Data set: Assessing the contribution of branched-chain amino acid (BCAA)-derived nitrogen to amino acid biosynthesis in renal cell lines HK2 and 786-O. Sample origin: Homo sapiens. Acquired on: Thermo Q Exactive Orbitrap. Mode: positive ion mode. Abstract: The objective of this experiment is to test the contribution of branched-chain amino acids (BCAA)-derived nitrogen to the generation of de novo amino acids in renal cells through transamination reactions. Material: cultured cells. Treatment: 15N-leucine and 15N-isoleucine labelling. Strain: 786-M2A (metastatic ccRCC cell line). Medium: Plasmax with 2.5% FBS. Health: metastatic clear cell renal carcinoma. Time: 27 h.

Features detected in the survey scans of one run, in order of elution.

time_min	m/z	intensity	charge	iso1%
1.92	345.086	1.9e5	-	-
1.92	436.216	1.9e5	-	-
1.92	187.057	1.7e5	-	-
1.92	165.075	1.6e5	-	-
1.92	221.096	1.2e5	-	-
1.92	155.070	1.1e5	-	-
1.92	155.129	9.4e4	-	-
1.92	182.023	8.9e4	-	-
1.94	157.170	7.4e5	-	-
1.94	129.138	3.4e5	-	-
1.94	123.040	2.8e5	-	-
1.94	202.921	2.5e5	-	-
1.94	212.103	2.1e5	-	-
1.94	182.102	2.1e5	-	-
1.94	191.048	1.5e5	-	-
1.94	159.065	1.3e5	-	-
1.94	365.319	1.2e5	-	-
1.96	275.103	2.7e5	-	-
1.96	232.040	1.9e5	-	-
1.96	212.065	1.5e5	-	-
1.96	147.162	1.2e5	-	-
1.96	205.085	8.7e4	-	-
1.98	346.031	2.8e5	-	-
1.98	164.066	2.3e5	-	-
1.98	234.133	2.0e5	-	-
1.98	419.314	1.2e5	-	-
2.00	268.893	1.6e5	-	-
2.00	148.112	1.1e5	-	-
2.00	152.107	1.1e5	-	-
2.00	132.065	1.0e5	-	-
2.00	232.111	1.0e5	-	-
2.00	260.148	9.6e4	-	-
2.03	185.128	7.0e5	1	11
2.03	298.273	4.2e5	1	28
2.03	282.278	2.9e5	-	-
2.03	219.112	2.4e5	-	-
2.03	110.060	2.3e5	-	-
2.03	273.090	2.2e5	-	-
2.05	326.377	1.1e6	-	-
2.05	275.136	1.8e5	-	-
